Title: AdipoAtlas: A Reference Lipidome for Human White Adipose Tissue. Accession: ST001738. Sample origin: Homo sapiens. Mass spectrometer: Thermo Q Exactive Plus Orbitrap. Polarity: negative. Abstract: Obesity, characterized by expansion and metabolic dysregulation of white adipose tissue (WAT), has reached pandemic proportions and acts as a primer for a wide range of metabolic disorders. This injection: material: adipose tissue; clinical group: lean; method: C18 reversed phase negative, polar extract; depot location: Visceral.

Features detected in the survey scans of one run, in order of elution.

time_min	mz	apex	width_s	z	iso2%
0.95	968.732	4.6e4	7	-	-
0.95	174.898	4.6e4	4	-	-
0.95	914.790	4.4e4	4	-	-
0.95	114.934	4.3e4	10	-	-
0.96	176.817	5.1e5	8	-	-
0.96	288.858	4.7e5	4	-	-
0.96	250.965	3.4e5	7	-	-
0.96	490.824	3.1e5	4	-	-
0.96	354.849	2.9e5	4	-	-
0.96	218.874	2.5e5	4	-	-
0.96	558.811	2.4e5	4	-	-
0.96	356.846	2.4e5	4	-	-
0.96	772.802	2.4e5	7	1	64
0.96	220.871	2.2e5	4	-	-
0.96	160.915	1.7e5	5	-	-
0.96	255.922	1.1e5	5	-	-
0.96	276.833	1.1e5	3	-	-
0.96	220.907	1.0e5	5	-	-
0.96	150.886	9.7e4	4	-	-
0.96	224.951	9.0e4	5	-	-
0.96	182.977	9.0e4	7	-	-
0.96	119.907	8.6e4	6	-	-
0.96	316.937	8.0e4	3	-	-
0.96	640.821	7.1e4	4	-	-
0.96	358.843	7.0e4	4	-	-
0.96	595.859	6.6e4	5	-	-
0.96	982.778	6.5e4	7	-	-
0.96	550.779	6.5e4	4	-	-
0.96	157.963	6.1e4	4	-	-
0.96	517.843	6.0e4	3	-	-
0.96	684.757	5.5e4	5	-	-
0.96	978.761	5.5e4	4	-	-
0.96	414.804	5.1e4	3	-	-
0.96	744.822	4.9e4	11	-	-
0.96	874.783	4.0e4	6	-	-
0.97	364.877	1.2e6	4	1	64
0.97	500.853	1.0e6	4	1	67
0.97	432.865	1.0e6	4	1	70
0.97	230.900	8.7e5	4	-	-
0.97	568.840	8.2e5	4	1	65
0.97	119.947	6.3e5	5	-	-
0.97	636.827	5.7e5	4	1	53
0.97	286.861	5.0e5	4	-	-
0.97	704.815	3.2e5	6	-	-
0.97	401.925	2.9e5	5	-	-
0.97	492.821	2.8e5	5	-	-
0.97	323.909	2.6e5	4	-	-
0.97	422.836	2.5e5	4	-	-
0.97	706.812	2.3e5	5	-	-
0.97	850.818	2.3e5	10	-	-
0.97	424.833	2.3e5	4	-	-
0.97	146.966	2.2e5	7	-	-
0.97	121.944	2.1e5	5	-	-
0.97	300.884	2.0e5	5	-	-
0.97	626.799	1.7e5	5	-	-
0.97	148.904	1.7e5	5	-	-
0.97	290.856	1.6e5	4	-	-
0.97	840.789	1.6e5	7	-	-
0.97	368.872	1.4e5	4	-	-
0.97	784.828	1.4e5	7	-	-
0.97	694.786	1.4e5	6	-	-
0.97	436.859	1.3e5	3	-	-
0.97	605.888	1.2e5	4	-	-
0.97	504.847	1.1e5	4	-	-
0.97	278.830	1.1e5	4	-	-
0.97	787.846	1.0e5	10	-	-
0.97	482.792	1.0e5	3	-	-
0.97	494.818	9.5e4	4	-	-
0.97	325.906	9.3e4	5	-	-
0.97	426.830	8.7e4	3	-	-
0.97	152.884	8.2e4	4	-	-
0.97	346.817	8.2e4	3	-	-
0.97	390.880	8.0e4	6	-	-
0.97	762.773	8.0e4	8	-	-
0.97	976.763	7.9e4	4	-	-
0.97	830.761	7.9e4	7	-	-
0.97	778.815	6.9e4	11	-	-
0.97	280.827	6.8e4	3	-	-
0.97	548.782	6.6e4	3	-	-
0.97	163.908	6.6e4	7	-	-
0.97	686.754	6.0e4	5	-	-
0.97	812.809	6.0e4	8	-	-
0.97	846.802	5.8e4	10	-	-
0.97	196.023	5.7e4	6	-	-
0.97	754.741	5.6e4	5	-	-
0.97	900.745	5.4e4	6	-	-
0.97	310.920	5.0e4	3	-	-
0.97	257.919	4.1e4	6	-	-
0.97	966.735	4.0e4	6	-	-
0.98	646.856	1.1e6	5	1	31
0.98	172.941	5.1e5	5	-	-
0.98	333.938	4.1e5	5	-	-
0.98	782.831	3.7e5	9	-	-
0.98	224.803	3.5e5	7	-	-
0.98	560.808	2.3e5	4	-	-
0.98	469.913	2.1e5	5	-	-
0.98	157.872	2.1e5	9	-	-
0.98	628.796	1.9e5	5	-	-
0.98	146.906	1.9e5	5	-	-
0.98	232.897	1.8e5	4	-	-
0.98	391.897	1.8e5	4	-	-
0.98	459.884	1.6e5	4	-	-
0.98	188.935	1.5e5	6	-	-
0.98	696.783	1.5e5	5	-	-
0.98	139.007	1.5e5	9	-	-
0.98	226.801	1.5e5	6	-	-
0.98	196.011	1.4e5	7	-	-
0.98	458.868	1.2e5	5	-	-
0.98	162.912	1.2e5	4	-	-
0.98	198.049	1.1e5	8	-	-
0.98	842.787	1.0e5	7	-	-
0.98	271.006	9.8e4	8	-	-
0.98	110.976	9.4e4	5	-	-
0.98	226.966	9.2e4	6	-	-
0.98	764.770	9.0e4	6	-	-
0.98	103.976	9.0e4	7	-	-
0.98	218.860	8.5e4	7	-	-
0.98	1044.751	7.9e4	8	-	-
0.98	572.834	7.9e4	5	-	-
0.98	618.767	7.6e4	4	-	-
0.98	562.805	7.6e4	4	-	-
0.98	138.875	7.6e4	5	-	-
0.98	313.880	7.5e4	4	-	-
0.98	295.126	7.4e4	10	-	-
0.98	749.836	7.0e4	4	-	-
0.98	165.894	6.7e4	6	-	-
0.98	101.981	6.5e4	7	-	-
0.98	663.846	6.0e4	5	-	-
0.98	393.893	6.0e4	4	-	-
0.98	150.042	5.7e4	9	-	-
0.98	192.990	5.5e4	3	-	-
0.98	105.957	5.0e4	3	-	-
0.98	225.062	4.8e4	10	-	-
0.98	187.934	4.6e4	4	-	-
0.98	875.782	4.6e4	5	-	-
0.98	656.885	1.3e6	8	1	5
0.98	135.031	9.9e5	11	1	21
0.98	109.006	8.7e5	8	-	-
0.98	714.844	6.8e5	6	1	32
0.98	155.874	5.9e5	9	-	-
0.98	197.963	5.2e5	5	-	-
0.98	126.905	4.1e5	6	-	-
0.98	251.114	2.7e5	9	-	-
0.98	265.951	2.7e5	5	-	-
0.98	536.884	2.2e5	4	-	-
0.98	918.806	2.0e5	6	1	34
0.98	203.019	1.9e5	8	-	-
0.98	267.073	1.9e5	10	-	-
0.98	332.922	1.8e5	7	-	-
0.98	154.974	1.2e5	4	-	-
0.98	527.871	1.1e5	3	-	-
0.98	264.934	1.1e5	8	-	-
0.98	152.978	9.6e4	5	-	-
0.98	1054.780	9.5e4	9	-	-
0.98	211.018	9.3e4	7	-	-
0.98	159.869	8.9e4	7	-	-
0.98	758.867	7.7e4	13	-	-
0.98	166.964	7.3e4	6	-	-
0.98	335.061	7.3e4	9	-	-
0.98	124.991	7.1e4	7	-	-
0.98	294.983	6.9e4	8	-	-
0.98	312.095	6.7e4	8	-	-
0.98	923.820	6.7e4	9	-	-
0.98	244.981	6.5e4	5	-	-
0.98	154.996	6.4e4	8	-	-
0.98	248.003	6.2e4	6	-	-
0.98	739.807	6.1e4	5	-	-
0.98	292.938	6.0e4	3	-	-
0.98	212.882	5.9e4	9	-	-
0.98	407.153	5.7e4	8	-	-
0.98	213.964	5.5e4	7	-	-
0.98	811.810	5.3e4	11	-	-
0.98	164.039	5.3e4	6	-	-
0.98	448.943	4.6e4	4	-	-
0.98	139.004	4.5e4	4	-	-
0.98	180.033	4.3e4	5	-	-
0.99	724.873	7.3e5	11	1	-
0.99	792.860	3.7e5	12	1	-
0.99	118.963	3.4e5	5	-	-
0.99	176.993	2.7e5	7	-	-
0.99	229.941	2.5e5	11	-	-
0.99	132.049	2.3e5	8	-	-
0.99	537.900	2.1e5	4	-	-
0.99	468.896	2.0e5	6	-	-
0.99	400.909	1.8e5	5	-	-
0.99	146.983	1.4e5	8	-	-
0.99	126.997	1.4e5	4	-	-
0.99	128.035	1.3e5	10	-	-
0.99	319.101	1.3e5	6	-	-
0.99	157.871	1.3e5	8	-	-
0.99	526.855	1.2e5	4	-	-
0.99	986.793	1.2e5	10	1	-
0.99	312.968	1.2e5	5	-	-
0.99	174.899	1.1e5	4	-	-
0.99	134.047	1.1e5	11	-	-
0.99	383.192	1.1e5	7	-	-
0.99	384.250	1.1e5	12	-	-
0.99	910.775	1.0e5	5	-	-
0.99	996.822	9.8e4	12	-	-
0.99	845.803	9.8e4	7	-	-
0.99	817.824	8.6e4	6	-	-
0.99	427.218	8.5e4	4	-	-
0.99	594.843	8.5e4	7	-	-
0.99	880.796	8.2e4	8	-	-
0.99	322.893	7.4e4	6	-	-
0.99	852.816	7.4e4	9	-	-
0.99	662.830	7.0e4	6	-	-
0.99	673.875	6.2e4	5	-	-
0.99	909.776	6.2e4	7	-	-
0.99	841.789	6.0e4	6	-	-
0.99	1064.809	6.0e4	10	-	-
0.99	991.806	5.9e4	3	-	-
0.99	207.073	5.0e4	7	-	-
0.99	154.984	5.0e4	4	-	-
0.99	427.204	4.8e4	11	-	-
0.99	461.881	4.8e4	7	-	-
0.99	981.778	4.6e4	5	-	-
1.00	226.995	5.2e5	10	1	10
1.00	295.140	2.9e5	8	1	-
1.00	212.963	1.6e5	12	-	-
1.00	339.166	1.4e5	11	-	-
1.00	119.035	1.4e5	9	-	-
1.00	748.837	1.2e5	4	-	-
1.00	363.127	1.1e5	6	-	-
1.00	275.075	1.0e5	8	-	-
1.00	197.043	9.6e4	9	-	-
1.00	186.929	8.4e4	9	-	-
1.00	619.397	8.2e4	7	-	-
1.00	168.989	7.9e4	6	-	-
1.00	152.083	7.7e4	10	-	-
1.00	214.960	7.6e4	12	-	-
1.00	227.054	7.2e4	9	-	-
1.00	884.812	7.0e4	10	1	-
1.00	339.152	6.8e4	11	-	-
1.00	222.765	6.5e4	10	-	-
1.00	380.956	6.1e4	6	-	-
1.00	322.904	6.0e4	9	-	-
1.00	282.958	5.5e4	3	-	-
1.01	207.087	2.8e5	10	-	-
1.01	216.861	1.5e5	8	-	-
1.01	171.027	1.3e5	9	-	-
1.01	604.872	1.2e5	14	-	-
1.01	222.989	9.2e4	8	-	-
1.01	889.826	8.8e4	7	-	-
1.01	128.959	7.9e4	10	-	-
1.01	111.020	7.7e4	15	-	-
1.01	783.832	7.7e4	9	-	-
1.01	112.947	7.4e4	6	-	-
1.01	164.072	6.7e4	11	-	-
1.01	187.022	6.6e4	8	-	-
1.01	143.035	6.5e4	11	-	-
1.01	163.043	5.0e4	3	-	-
1.01	205.014	4.8e4	10	-	-
1.01	232.856	4.4e4	8	-	-
1.01	214.019	4.3e4	7	-	-
1.01	145.031	4.1e4	9	-	-
1.01	487.306	4.0e4	12	-	-
1.02	157.012	7.2e5	10	-	-
1.02	179.057	1.8e5	10	-	-
1.02	163.061	1.6e5	11	-	-
1.02	276.956	1.6e5	7	-	-
1.02	719.858	9.1e4	6	-	-
1.02	497.335	7.2e4	4	-	-
1.02	374.222	6.2e4	10	-	-
1.02	187.929	6.2e4	11	-	-
1.02	309.057	5.7e4	5	-	-
1.02	142.996	5.4e4	11	-	-
1.03	292.987	1.8e5	13	-	-
1.03	174.899	1.4e5	8	-	-
1.03	278.954	1.2e5	7	-	-
1.03	816.825	9.7e4	10	-	-
1.03	428.961	9.6e4	13	-	-
1.03	753.852	9.5e4	11	1	-
1.03	215.054	7.9e4	10	-	-
1.03	231.048	6.9e4	10	-	-
1.03	183.027	6.0e4	6	-	-
1.03	214.064	6.0e4	11	-	-
1.03	133.051	6.0e4	11	-	-
1.03	957.814	4.5e4	3	-	-
1.03	148.980	4.2e4	5	-	-
1.03	680.850	4.0e4	9	-	-
1.04	224.999	8.8e4	9	-	-
1.04	962.828	4.2e4	4	-	-
1.04	860.847	2.1e5	13	1	-
1.04	855.833	1.0e5	8	-	-
1.04	851.819	8.5e4	10	-	-
1.04	821.839	8.0e4	11	-	-
1.04	213.038	7.0e4	9	-	-
1.04	685.864	6.3e4	8	-	-
1.04	788.845	4.9e4	6	-	-
1.04	174.002	3.9e4	12	-	-
1.05	172.901	3.5e5	10	-	-
1.05	360.974	1.5e5	15	-	-
1.05	928.835	1.3e5	11	-	-
1.05	444.094	1.2e5	7	-	-
1.05	141.895	8.9e4	6	-	-
1.05	183.066	7.5e4	12	-	-
1.05	243.062	5.8e4	12	-	-
1.05	894.841	5.5e4	7	-	-
1.06	210.884	1.5e5	9	-	-
1.06	138.913	1.1e5	9	-	-
1.06	446.092	8.6e4	7	-	-
1.06	672.859	7.5e4	16	-	-
1.06	826.854	7.0e4	8	-	-
1.06	176.896	6.4e4	9	-	-
1.06	191.929	4.4e4	25	-	-
1.06	143.939	4.2e4	9	-	-
1.07	213.015	4.3e5	10	-	-
1.07	139.897	2.1e5	7	-	-
1.07	241.069	1.9e5	11	-	-
1.07	204.124	1.4e5	12	-	-
1.07	141.894	5.3e4	11	-	-
1.07	740.847	4.6e4	10	-	-
1.07	140.911	4.1e4	5	-	-
1.07	486.920	3.9e4	11	-	-
1.08	402.178	1.2e5	10	-	-
1.08	189.058	6.4e4	9	-	-
1.08	241.125	4.9e4	9	-	-
1.09	173.082	1.0e6	12	1	-
1.09	147.066	3.1e5	13	-	-
1.09	145.051	1.3e5	14	-	-
1.09	203.092	7.2e4	13	-	-
1.09	185.043	7.1e4	11	-	-
1.09	189.077	5.6e4	14	-	-
1.09	253.069	5.4e4	12	-	-
1.09	104.021	5.1e4	11	-	-
1.09	232.057	5.0e4	9	-	-
1.09	232.930	4.5e4	11	-	-
1.10	129.056	3.8e5	19	1	25
1.10	260.069	2.7e5	11	-	-
1.10	103.040	2.0e5	13	-	-
1.10	159.066	1.5e5	15	-	-
1.10	126.031	1.0e5	10	-	-
1.10	157.050	9.9e4	19	-	-
1.10	195.066	6.7e4	17	-	-
1.10	186.113	4.5e4	10	-	-
1.10	138.940	4.4e4	9	-	-
1.11	115.040	3.4e5	18	-	-
1.11	115.021	1.5e5	12	-	-
1.11	367.158	1.1e5	17	-	-
1.11	201.077	8.1e4	14	-	-
1.11	346.196	7.7e4	12	-	-
1.11	259.073	7.5e4	11	-	-
1.11	216.062	7.4e4	10	-	-
1.11	169.051	6.2e4	18	-	-
1.11	152.046	4.0e4	11	-	-
1.11	117.056	3.3e5	13	-	-
1.11	229.108	9.0e4	15	-	-
1.11	138.056	6.0e4	12	-	-
1.11	304.881	5.1e4	5	-	-
1.11	257.103	4.9e4	15	-	-
1.12	260.932	1.2e6	11	-	-
1.12	196.025	6.0e5	8	-	-
1.12	161.082	1.6e5	13	-	-
1.12	215.092	1.4e5	17	-	-
1.12	171.066	1.3e5	21	-	-
1.12	105.017	9.7e4	12	-	-
1.12	496.949	8.9e4	13	-	-
1.12	306.880	7.7e4	6	-	-
1.12	227.038	5.3e4	10	-	-
1.13	564.936	7.9e4	12	-	-
1.13	188.111	5.7e4	13	-	-
1.13	153.056	4.5e4	12	-	-
1.15	217.108	1.4e5	13	-	-
1.15	236.078	1.0e5	10	-	-
1.15	666.841	8.9e4	8	-	-
1.15	255.085	8.3e4	14	-	-
1.15	127.040	8.1e4	17	-	-
1.15	632.924	7.1e4	9	-	-
1.15	197.028	5.6e4	9	-	-
1.15	227.092	5.2e4	11	-	-
1.15	220.101	4.5e4	10	-	-
1.15	718.856	4.3e4	7	-	-
1.15	172.098	4.1e4	12	-	-
1.15	113.061	4.0e4	20	-	-
1.16	121.029	8.6e5	14	1	-
1.16	262.930	7.3e5	11	1	20
1.16	388.996	6.3e5	8	1	44
1.16	143.071	3.0e5	12	-	-
1.16	180.016	2.8e5	10	-	-
1.16	199.098	2.0e5	13	1	-
1.16	261.935	1.1e5	11	-	-
1.16	274.963	8.4e4	13	-	-
1.16	183.005	8.1e4	9	-	-
1.16	197.082	8.0e4	16	-	-
1.16	125.061	6.3e4	14	-	-
1.16	259.119	6.0e4	12	-	-
1.16	139.076	5.9e4	14	-	-
1.16	241.108	4.9e4	17	-	-
1.16	193.090	4.8e4	17	-	-
1.16	141.056	4.8e4	17	-	-
1.16	255.114	4.2e4	11	-	-
1.16	802.816	4.1e4	9	-	-
1.17	167.071	1.3e5	11	-	-
1.17	179.071	6.6e4	12	-	-
1.17	407.208	6.1e4	10	-	-
1.17	245.956	4.2e4	8	-	-
1.17	193.087	4.1e4	13	-	-
1.17	165.029	4.0e4	9	-	-
1.17	151.040	2.0e5	13	-	-
